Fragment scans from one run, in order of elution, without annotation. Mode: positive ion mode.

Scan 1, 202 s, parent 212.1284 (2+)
weak (<5%):
58.0661, 79.0550, 81.0580, 110.0605, 123.0685, 171.1491
medium (5-20%):
96.0814, 126.0914, 166.1227, 176.1072, 194.1176
strong (20-50%):
138.0914, 212.1277
very strong (>50%):
124.0759

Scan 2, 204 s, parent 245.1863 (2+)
medium (5-20%):
69.0707, 71.0863, 79.0550, 81.0706, 83.0499, 93.0705, 99.0811, 139.1119, 145.1013, 163.1118, 181.1225, 199.1326, 227.1278, 245.1853
strong (20-50%):
135.1171, 191.1067
very strong (>50%):
86.0971, 209.1175

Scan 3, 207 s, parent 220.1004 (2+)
weak (<5%):
220.1001
medium (5-20%):
56.0503, 61.0115, 71.0499, 126.0916, 133.0319, 174.0950
strong (20-50%):
172.0968
very strong (>50%):
104.0533, 150.0584

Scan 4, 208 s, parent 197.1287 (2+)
weak (<5%):
55.0551, 100.0761, 124.1121, 141.1389, 154.0737
medium (5-20%):
98.0607, 169.1337
strong (20-50%):
70.0659, 72.0816
very strong (>50%):
197.1286

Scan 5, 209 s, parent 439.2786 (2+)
weak (<5%):
215.1393, 324.1816
medium (5-20%):
55.0552, 84.0451, 86.0971
strong (20-50%):
70.0660, 72.0816
very strong (>50%):
116.0711

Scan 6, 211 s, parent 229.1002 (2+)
medium (5-20%):
55.0551, 67.0549, 69.0709, 72.0815, 79.0550, 81.0705, 91.0550, 105.0703, 137.0599, 175.1118
strong (20-50%):
70.0659, 130.0865, 133.1014, 165.1275, 211.1329
very strong (>50%):
147.1169, 181.0973, 193.1226

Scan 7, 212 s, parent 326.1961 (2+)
weak (<5%):
79.0551, 95.0860, 114.0554, 165.1272, 175.1117, 262.1786
medium (5-20%):
67.0551, 81.0706, 91.0548, 105.0703, 133.1014, 147.1168, 193.1225, 280.1911
very strong (>50%):
70.0659, 116.0710, 308.1856, 326.1963

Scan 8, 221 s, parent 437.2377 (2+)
weak (<5%):
209.0920, 300.3169, 322.1758
medium (5-20%):
84.0449, 181.0970
strong (20-50%):
86.0970, 229.1546
very strong (>50%):
70.0659, 116.0709, 213.1234, 437.2393

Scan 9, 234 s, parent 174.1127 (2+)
weak (<5%):
73.0851, 90.0557, 131.1185
medium (5-20%):
72.0816, 114.0920, 132.1217
strong (20-50%):
115.0949, 132.1023
very strong (>50%):
86.0971, 128.1073

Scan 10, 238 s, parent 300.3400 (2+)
strong (20-50%):
54.1236, 81.7124, 209.9319
very strong (>50%):
71.8148, 74.9167, 78.0683, 78.1659, 78.1925, 78.2103, 85.4340, 85.4645, 85.4791, 85.5348, 90.0558, 96.2207, 121.7771, 211.1067, 216.9226

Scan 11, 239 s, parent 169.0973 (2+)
weak (<5%):
78.3603, 81.8948, 82.0665, 85.7021, 86.3692, 95.0608, 123.0920, 131.7540, 141.1022, 184.4903
medium (5-20%):
72.0452, 98.0605, 151.0867
strong (20-50%):
70.0659
very strong (>50%):
169.0972

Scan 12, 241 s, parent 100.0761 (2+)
weak (<5%):
55.0551, 70.0659, 72.0815, 82.0657, 83.0861
medium (5-20%):
56.0503
very strong (>50%):
100.0762

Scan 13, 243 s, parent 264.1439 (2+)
weak (<5%):
77.9383, 131.6012
medium (5-20%):
60.0453, 70.0661, 96.0449, 98.0607, 117.0748, 120.0816, 121.0847, 168.0649
strong (20-50%):
84.0451, 116.0710, 138.0552, 144.0652, 186.0761, 264.1422
very strong (>50%):
126.0552, 204.0866

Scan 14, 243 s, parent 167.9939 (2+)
weak (<5%):
65.0393, 77.9405, 81.5246, 85.2110, 92.0500, 96.2209, 109.0763, 110.0184, 121.7768, 124.0217, 136.0217, 150.1027
medium (5-20%):
89.0603, 95.0608, 109.0107, 135.0141, 151.0965
very strong (>50%):
167.9937

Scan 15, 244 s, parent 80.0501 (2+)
weak (<5%):
53.0395
very strong (>50%):
80.0502

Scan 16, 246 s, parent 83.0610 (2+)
weak (<5%):
68.3518, 70.6956, 78.5187, 78.5420, 78.6113, 85.7536, 85.7637, 85.9566, 85.9797, 86.3646, 89.9562, 94.1458, 94.2281, 94.3006, 96.2253, 98.9451, 103.7541
very strong (>50%):
83.0610

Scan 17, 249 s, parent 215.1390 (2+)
weak (<5%):
98.0603, 102.0557
medium (5-20%):
55.0552, 86.0971
strong (20-50%):
70.0659, 215.1394
very strong (>50%):
72.0815, 116.0709

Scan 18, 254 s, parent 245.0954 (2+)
weak (<5%):
84.0452
medium (5-20%):
70.0659, 125.0712, 245.0955
very strong (>50%):
181.0973

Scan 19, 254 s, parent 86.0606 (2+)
medium (5-20%):
69.0343
very strong (>50%):
86.0607

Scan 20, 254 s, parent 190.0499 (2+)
weak (<5%):
120.0659
medium (5-20%):
72.0814, 89.0393, 116.0499, 144.1019
very strong (>50%):
162.0552, 190.0500

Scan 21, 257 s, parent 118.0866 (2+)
weak (<5%):
75.0144, 75.0185, 77.9362, 78.3121, 81.8325, 85.5905, 85.5957, 89.6189, 89.6245, 118.0868
medium (5-20%):
72.0816
strong (20-50%):
76.0765, 100.0762
very strong (>50%):
58.0660

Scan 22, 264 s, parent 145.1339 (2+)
weak (<5%):
54.1215, 55.2208, 78.1443, 81.9707, 86.3554, 100.0766, 131.4153, 152.5828, 159.0535
medium (5-20%):
64.4094, 69.0709, 72.0454, 77.9353, 85.4332, 107.8691
very strong (>50%):
86.0970, 128.1071, 145.1337

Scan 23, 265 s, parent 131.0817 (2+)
weak (<5%):
70.0296, 114.0554
medium (5-20%):
70.0659, 114.0917, 131.0818
very strong (>50%):
88.0764

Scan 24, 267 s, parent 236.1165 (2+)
weak (<5%):
82.0487
medium (5-20%):
81.0453, 83.0565, 84.0645, 86.0970, 93.0454, 94.0485, 163.1065, 166.0614, 167.0647, 172.0968, 208.1269
strong (20-50%):
70.0659, 71.0692, 82.0534, 83.0612
very strong (>50%):
110.0717, 111.0753

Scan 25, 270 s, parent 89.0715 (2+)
medium (5-20%):
89.0716
very strong (>50%):
72.0452

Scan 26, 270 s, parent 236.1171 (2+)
weak (<5%):
162.1028
medium (5-20%):
81.0455, 83.0565, 84.0644, 93.0453, 94.0487, 163.1060, 167.0642, 172.0967, 208.1277, 218.1123
strong (20-50%):
70.0659, 71.0692, 82.0533, 83.0612
very strong (>50%):
110.0717, 111.0753

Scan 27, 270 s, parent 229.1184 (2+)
weak (<5%):
193.1225, 211.1080, 212.1123
medium (5-20%):
69.0707, 72.0816, 84.0450, 118.0866, 229.1189
strong (20-50%):
70.0659, 183.1128
very strong (>50%):
86.0971, 116.0709

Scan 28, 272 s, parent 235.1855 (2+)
medium (5-20%):
81.0455, 93.0453, 162.1023, 166.0614, 207.1244
strong (20-50%):
70.0659, 82.0532, 83.0611
very strong (>50%):
110.0717

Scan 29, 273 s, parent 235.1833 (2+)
weak (<5%):
121.0400
medium (5-20%):
81.0454, 93.0452, 162.1023, 166.0611, 207.1238
strong (20-50%):
70.0659, 82.0532, 83.0610
very strong (>50%):
110.0716

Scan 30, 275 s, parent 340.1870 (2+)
medium (5-20%):
181.0972, 197.1285
strong (20-50%):
84.0451, 86.0970, 132.1021, 209.0923
very strong (>50%):
70.0659, 116.0710

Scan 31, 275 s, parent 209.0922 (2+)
weak (<5%):
150.0550
medium (5-20%):
125.0711
strong (20-50%):
84.0451
very strong (>50%):
70.0659, 181.0972, 209.0922

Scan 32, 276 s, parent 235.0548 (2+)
weak (<5%):
95.0609, 121.0400
medium (5-20%):
81.0454, 93.0453, 162.1027, 166.0611, 207.1237
strong (20-50%):
70.0659, 82.0533, 83.0611
very strong (>50%):
110.0717

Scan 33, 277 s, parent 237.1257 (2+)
weak (<5%):
71.0692, 81.0456, 82.0485, 82.0533, 83.0564, 83.0612, 84.0645, 93.0454, 94.0486, 112.0719, 112.0792, 166.0864, 168.0658, 209.1301
medium (5-20%):
70.0659, 110.0717, 111.0753
very strong (>50%):
237.1244

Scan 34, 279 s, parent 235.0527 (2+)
weak (<5%):
121.0399
medium (5-20%):
81.0455, 93.0454, 162.1025, 166.0615, 207.1244
strong (20-50%):
70.0659, 82.0533, 83.0611
very strong (>50%):
110.0717

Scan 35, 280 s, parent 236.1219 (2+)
weak (<5%):
71.0692, 81.0456, 82.0533, 83.0559, 83.0613, 84.0643, 93.0453, 94.0483, 163.1063, 166.0614, 167.0648, 208.1275, 218.1111
medium (5-20%):
70.0659, 110.0717, 111.0753
very strong (>50%):
236.1221

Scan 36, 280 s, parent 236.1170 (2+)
weak (<5%):
82.0485
medium (5-20%):
81.0455, 83.0564, 84.0644, 93.0454, 94.0485, 163.1064, 166.0623, 167.0653, 208.1273, 218.1115
strong (20-50%):
70.0659, 71.0693, 82.0533, 83.0611
very strong (>50%):
110.0717, 111.0753

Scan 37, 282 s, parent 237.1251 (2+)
weak (<5%):
56.0504, 71.0692, 81.0453, 82.0533, 83.0560, 83.0613, 84.0644, 93.0453, 94.0489, 112.0717, 112.0790, 167.0644, 168.0663, 209.1296
medium (5-20%):
70.0659, 110.0716, 111.0754
very strong (>50%):
237.1242

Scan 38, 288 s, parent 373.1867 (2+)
medium (5-20%):
67.0550, 79.0550, 81.0706, 91.0547, 105.0703, 133.1013, 165.1278, 175.1111, 229.1436
strong (20-50%):
69.0343, 97.0290, 127.0393, 145.0496, 147.1170, 211.1330
very strong (>50%):
85.0291, 193.1223, 373.1859

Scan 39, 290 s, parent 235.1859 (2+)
weak (<5%):
95.0610, 121.0401, 217.1084
medium (5-20%):
81.0454, 93.0453, 162.1027, 166.0610, 207.1241
strong (20-50%):
70.0659, 82.0532, 83.0611
very strong (>50%):
110.0716

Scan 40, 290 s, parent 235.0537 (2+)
weak (<5%):
121.0399
medium (5-20%):
81.0454, 93.0453, 162.1031, 166.0613, 207.1242
strong (20-50%):
70.0659, 82.0533, 83.0610
very strong (>50%):
110.0717

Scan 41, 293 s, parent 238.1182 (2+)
weak (<5%):
122.0964, 165.1026
medium (5-20%):
98.0606, 125.0712, 167.1181
strong (20-50%):
70.0659, 238.1187
very strong (>50%):
195.1130

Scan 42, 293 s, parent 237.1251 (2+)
weak (<5%):
71.0692, 72.0724, 81.0453, 82.0533, 83.0558, 83.0613, 84.0644, 93.0452, 94.0489, 112.0718, 112.0791, 166.0865, 168.0662, 209.1293
medium (5-20%):
70.0659, 110.0717, 111.0753
very strong (>50%):
237.1243

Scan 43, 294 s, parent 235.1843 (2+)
weak (<5%):
121.0399, 217.1082
medium (5-20%):
81.0455, 162.1026, 166.0612, 207.1237
strong (20-50%):
70.0659, 82.0532, 83.0610, 93.0453
very strong (>50%):
110.0717

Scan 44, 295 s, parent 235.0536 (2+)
weak (<5%):
95.0610, 121.0400, 154.0735
medium (5-20%):
81.0453, 83.0610, 93.0453, 162.1026, 166.0610, 207.1237
strong (20-50%):
70.0659, 82.0532
very strong (>50%):
110.0716

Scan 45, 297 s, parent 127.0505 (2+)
weak (<5%):
54.0347, 56.0503, 81.0455, 82.0297, 109.0479
medium (5-20%):
84.0450, 109.0403
strong (20-50%):
110.0241
very strong (>50%):
127.0504

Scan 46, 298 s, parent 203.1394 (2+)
weak (<5%):
69.0705, 70.6856, 79.0666, 79.0917, 79.1044, 86.3398
medium (5-20%):
203.1389
strong (20-50%):
157.1337
very strong (>50%):
86.0971, 132.1021

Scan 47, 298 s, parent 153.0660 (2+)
weak (<5%):
67.0427, 78.5784, 80.0502, 92.0501, 95.0133, 96.0448, 108.0448, 111.0556, 122.0238, 136.0393
medium (5-20%):
110.0603, 126.0551
very strong (>50%):
153.0659

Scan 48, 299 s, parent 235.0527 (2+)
weak (<5%):
121.0398
medium (5-20%):
81.0455, 93.0454, 162.1023, 166.0610, 207.1245
strong (20-50%):
70.0659, 82.0532, 83.0610
very strong (>50%):
110.0717

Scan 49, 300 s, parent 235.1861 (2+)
weak (<5%):
138.0665
medium (5-20%):
81.0453, 93.0453, 162.1027, 166.0612, 207.1245, 217.1089
strong (20-50%):
70.0660, 82.0533, 83.0611
very strong (>50%):
110.0716

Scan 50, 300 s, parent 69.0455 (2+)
very strong (>50%):
69.0455

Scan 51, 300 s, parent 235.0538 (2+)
weak (<5%):
121.0403, 154.0737, 166.0611
medium (5-20%):
81.0455, 93.0453, 162.1027, 207.1238
strong (20-50%):
70.0659, 82.0533, 83.0611
very strong (>50%):
110.0717

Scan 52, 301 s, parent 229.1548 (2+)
weak (<5%):
138.0918, 155.1178, 211.1078
medium (5-20%):
55.0551, 56.0504, 70.0659, 229.1546
strong (20-50%):
86.0971, 116.0709, 118.0865
very strong (>50%):
72.0815, 84.0450, 183.1129

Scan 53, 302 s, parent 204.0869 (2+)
weak (<5%):
56.0504, 81.0340, 87.1003, 127.0392
medium (5-20%):
60.0452, 96.0450, 97.0287, 98.0604, 158.1177, 168.0658, 204.0871
strong (20-50%):
138.0551, 186.0763
very strong (>50%):
84.0451, 126.0552, 144.0656

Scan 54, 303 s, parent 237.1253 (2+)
weak (<5%):
71.0692, 81.0452, 82.0485, 82.0533, 83.0563, 83.0610, 84.0642, 93.0454, 94.0484, 112.0713, 112.0786, 166.0601, 168.0651, 209.1308
medium (5-20%):
70.0659, 110.0717, 111.0752
very strong (>50%):
237.1239

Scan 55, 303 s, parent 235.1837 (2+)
weak (<5%):
86.0972, 121.0400
medium (5-20%):
81.0454, 93.0453, 162.1029, 166.0615, 207.1238
strong (20-50%):
70.0660, 82.0533, 83.0610
very strong (>50%):
110.0717

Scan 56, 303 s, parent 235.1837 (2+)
weak (<5%):
121.0398
medium (5-20%):
81.0454, 93.0454, 162.1026, 166.0605, 207.1243
strong (20-50%):
70.0659, 82.0533, 83.0610
very strong (>50%):
110.0717

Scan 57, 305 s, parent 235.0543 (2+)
medium (5-20%):
81.0454, 93.0453, 162.1026, 166.0611, 207.1241
strong (20-50%):
70.0660, 82.0533, 83.0611
very strong (>50%):
110.0717

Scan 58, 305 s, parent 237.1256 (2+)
weak (<5%):
71.0691, 78.6560, 78.6805, 81.0453, 83.0564, 83.0614, 84.0643, 85.9950, 93.0453, 112.0782, 166.0602, 166.0858, 209.1382
medium (5-20%):
70.0659, 82.0534, 110.0717, 111.0753
very strong (>50%):
237.1240

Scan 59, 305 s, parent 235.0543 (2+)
weak (<5%):
121.0398, 138.0656, 217.1082
medium (5-20%):
81.0454, 93.0453, 162.1027, 166.0612, 207.1237
strong (20-50%):
70.0659, 82.0533, 83.0611
very strong (>50%):
110.0717

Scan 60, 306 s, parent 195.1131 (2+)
weak (<5%):
122.0965, 154.0742
medium (5-20%):
98.0607, 153.0660, 167.1180
strong (20-50%):
70.0659, 125.0712
very strong (>50%):
195.1129

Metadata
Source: Homo sapiens
Acquired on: Thermo Q Exactive HF hybrid Orbitrap
Preparation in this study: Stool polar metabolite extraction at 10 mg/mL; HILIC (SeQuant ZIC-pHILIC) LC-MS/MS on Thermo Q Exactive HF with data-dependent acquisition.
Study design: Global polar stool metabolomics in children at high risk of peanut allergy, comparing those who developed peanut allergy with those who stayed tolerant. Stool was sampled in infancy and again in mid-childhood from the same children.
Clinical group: peanut allergic
Time: infancy
Material: feces
This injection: allergic infant: Allergic infant
Project: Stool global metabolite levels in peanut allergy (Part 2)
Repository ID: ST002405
